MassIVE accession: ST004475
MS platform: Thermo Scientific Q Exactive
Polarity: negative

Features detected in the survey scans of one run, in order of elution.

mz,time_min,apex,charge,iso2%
162.839,5.18,3.9e4,-,-
160.842,5.18,3.9e4,-,-
352.046,5.18,3.5e4,-,-
170.082,5.18,3.5e4,-,-
114.936,5.18,3.1e5,-,-
138.860,5.18,1.7e5,-,-
214.833,5.18,5.1e4,-,-
246.101,5.19,6.1e4,-,-
192.958,5.19,5.4e4,-,-
267.999,5.19,4.9e4,-,-
215.033,5.19,4.2e4,-,-
260.122,5.19,4.1e4,-,-
186.077,5.19,3.7e4,-,-
140.072,5.19,3.4e4,-,-
103.004,5.20,3.5e5,-,-
116.935,5.20,1.5e5,-,-
244.094,5.20,1.2e5,-,-
217.108,5.20,8.1e4,-,-
267.079,5.20,7.5e4,-,-
475.133,5.20,6.5e4,-,-
197.808,5.20,6.0e4,-,-
92.006,5.20,3.8e4,-,-
114.936,5.21,3.1e5,-,-
140.964,5.21,2.8e5,-,-
156.027,5.21,6.1e4,-,-
210.076,5.21,5.5e4,-,-
331.097,5.21,4.7e4,-,-
219.037,5.21,4.1e4,-,-
173.118,5.21,4.0e4,-,-
195.811,5.22,5.4e4,-,-
212.835,5.22,5.4e4,-,-
144.030,5.22,3.7e4,-,-
315.181,5.22,3.5e4,-,-
257.103,5.22,3.4e4,-,-
179.038,5.23,1.9e5,-,-
96.970,5.23,1.2e5,-,-
221.800,5.23,9.4e4,-,-
77.015,5.23,5.0e4,-,-
387.026,5.23,4.8e4,-,-
392.141,5.23,3.3e4,-,-
175.061,5.24,1.1e5,-,-
214.833,5.24,5.3e4,-,-
285.001,5.24,4.0e4,-,-
185.045,5.24,3.4e4,-,-
245.103,5.25,9.9e4,-,-
130.059,5.25,5.1e4,-,-
216.098,5.26,4.2e4,-,-
140.963,5.27,3.8e5,-,-
123.858,5.27,7.8e4,-,-
83.001,5.27,7.1e4,-,-
125.855,5.27,5.6e4,-,-
225.027,5.27,4.0e4,-,-
83.050,5.27,3.8e4,-,-
203.056,5.28,3.7e4,-,-
125.018,5.28,3.6e4,-,-
84.022,5.29,3.5e4,-,-
147.030,5.30,2.1e5,-,-
94.972,5.30,7.3e4,-,-
148.906,5.31,1.4e5,-,-
188.056,5.34,3.7e5,-,-
114.936,5.34,3.3e5,-,-
159.869,5.34,1.1e5,-,-
163.908,5.34,5.0e4,-,-
146.054,5.34,3.4e4,-,-
148.906,5.36,1.5e5,-,-
140.964,5.37,3.6e5,-,-
141.071,5.37,2.9e5,-,-
179.038,5.38,1.6e5,-,-
157.871,5.38,1.3e5,-,-
345.016,5.38,4.8e4,-,-
92.975,5.41,1.8e5,-,-
305.023,5.42,1.2e5,-,-
181.009,5.42,9.3e4,-,-
286.974,5.43,6.5e4,-,-
119.947,5.43,3.4e4,-,-
127.001,5.44,2.2e5,-,-
157.872,5.44,2.2e5,-,-
218.006,5.44,1.8e5,-,-
299.006,5.44,1.8e5,-,-
220.996,5.44,6.2e4,-,-
100.926,5.44,4.2e4,-,-
256.996,5.44,4.2e4,-,-
198.954,5.44,4.1e4,-,-
381.009,5.44,4.1e4,-,-
245.845,5.44,3.7e4,-,-
101.981,5.44,3.7e4,-,-
234.976,5.45,2.4e5,-,-
140.965,5.45,9.1e4,-,-
246.981,5.46,1.6e5,-,-
99.926,5.47,3.0e5,-,-
174.992,5.47,2.2e5,-,-
224.803,5.47,1.3e5,-,-
172.958,5.47,1.1e5,-,-
115.004,5.47,8.9e4,-,-
204.970,5.47,8.6e4,-,-
263.012,5.47,8.2e4,-,-
328.984,5.47,8.1e4,-,-
145.014,5.47,6.0e4,-,-
137.905,5.47,5.4e4,-,-
178.815,5.47,4.2e4,-,-
270.942,5.47,4.0e4,-,-
183.898,5.47,3.6e4,-,-
143.915,5.48,2.8e5,-,-
143.991,5.48,2.5e5,-,-
148.906,5.48,1.5e5,-,-
203.023,5.48,1.4e5,-,-
202.026,5.48,1.2e5,1,-
236.971,5.48,1.0e5,-,-
283.029,5.48,6.7e4,-,-
226.801,5.48,6.7e4,-,-
215.838,5.48,6.1e4,-,-
136.024,5.48,5.9e4,-,-
182.921,5.49,2.2e5,-,-
116.035,5.49,1.1e5,-,-
262.956,5.49,5.8e4,-,-
165.019,5.49,3.6e4,-,-
135.030,5.50,2.0e5,-,-
314.946,5.50,8.0e4,-,-
130.051,5.50,7.2e4,-,-
72.993,5.50,6.2e4,-,-
103.025,5.50,3.5e4,-,-
156.067,5.50,3.4e4,-,-
114.936,5.51,3.0e5,-,-
156.912,5.51,1.8e5,-,-
137.036,5.51,9.5e4,-,-
144.067,5.51,7.8e4,-,-
128.045,5.51,5.9e4,-,-
112.923,5.51,5.1e4,-,-
103.957,5.52,3.1e5,-,-
215.051,5.52,1.1e5,-,-
217.108,5.52,9.0e4,-,-
158.970,5.52,8.4e4,-,-
179.918,5.52,7.1e4,-,-
235.974,5.52,5.8e4,-,-
376.906,5.52,4.7e4,-,-
123.009,5.52,3.7e4,-,-
225.113,5.52,3.5e4,-,-
213.113,5.52,3.4e4,-,-
165.067,5.52,3.3e4,-,-
155.072,5.53,3.7e5,-,-
113.061,5.53,3.3e5,-,-
264.094,5.53,3.0e5,-,-
459.327,5.53,2.7e5,1,-
99.045,5.53,1.7e5,-,-
363.203,5.53,1.7e5,-,-
180.957,5.53,1.6e5,-,-
305.161,5.53,1.2e5,-,-
168.067,5.53,1.2e5,-,-
224.165,5.53,1.1e5,-,-
317.160,5.53,1.0e5,-,-
421.245,5.53,1.0e5,-,-
375.202,5.53,9.6e4,-,-
437.239,5.53,8.9e4,-,-
137.061,5.53,8.1e4,-,-
433.244,5.53,8.0e4,-,-
419.229,5.53,7.9e4,-,-
361.187,5.53,7.6e4,-,-
477.270,5.53,6.9e4,-,-
519.348,5.53,6.9e4,-,-
299.150,5.53,6.7e4,-,-
241.108,5.53,6.3e4,-,-
403.234,5.53,6.1e4,-,-
95.050,5.53,6.0e4,-,-
379.197,5.53,5.9e4,-,-
391.197,5.53,5.7e4,-,-
200.054,5.53,4.9e4,-,-
461.275,5.53,4.7e4,-,-
405.213,5.53,4.4e4,-,-
572.860,5.53,4.0e4,-,-
196.073,5.53,3.9e4,-,-
352.030,5.54,1.6e5,-,-
385.040,5.54,1.2e5,-,-
97.977,5.54,9.7e4,-,-
516.951,5.54,7.8e4,-,-
244.113,5.54,3.5e4,-,-
299.002,5.55,1.6e5,-,-
159.998,5.55,1.3e5,-,-
387.038,5.55,7.2e4,-,-
412.957,5.56,2.7e5,-,-
510.933,5.56,1.4e5,-,-
786.785,5.56,1.2e5,-,-
650.853,5.56,1.1e5,-,-
396.979,5.56,8.7e4,-,-
410.909,5.57,2.2e5,-,-
97.977,5.57,1.8e5,-,-
258.964,5.57,1.3e5,-,-
882.763,5.57,1.3e5,-,-
728.879,5.57,1.2e5,-,-
687.811,5.57,7.2e4,-,-
436.906,5.57,7.1e4,-,-
311.938,5.57,5.6e4,-,-
942.803,5.57,5.4e4,-,-
352.731,5.58,2.3e5,-,-
130.061,5.58,2.1e5,-,-
338.929,5.58,1.6e5,-,-
158.970,5.58,1.3e5,-,-
884.762,5.58,9.0e4,-,-
114.980,5.58,8.1e4,-,-
454.918,5.59,3.2e5,-,-
134.944,5.59,2.3e5,-,-
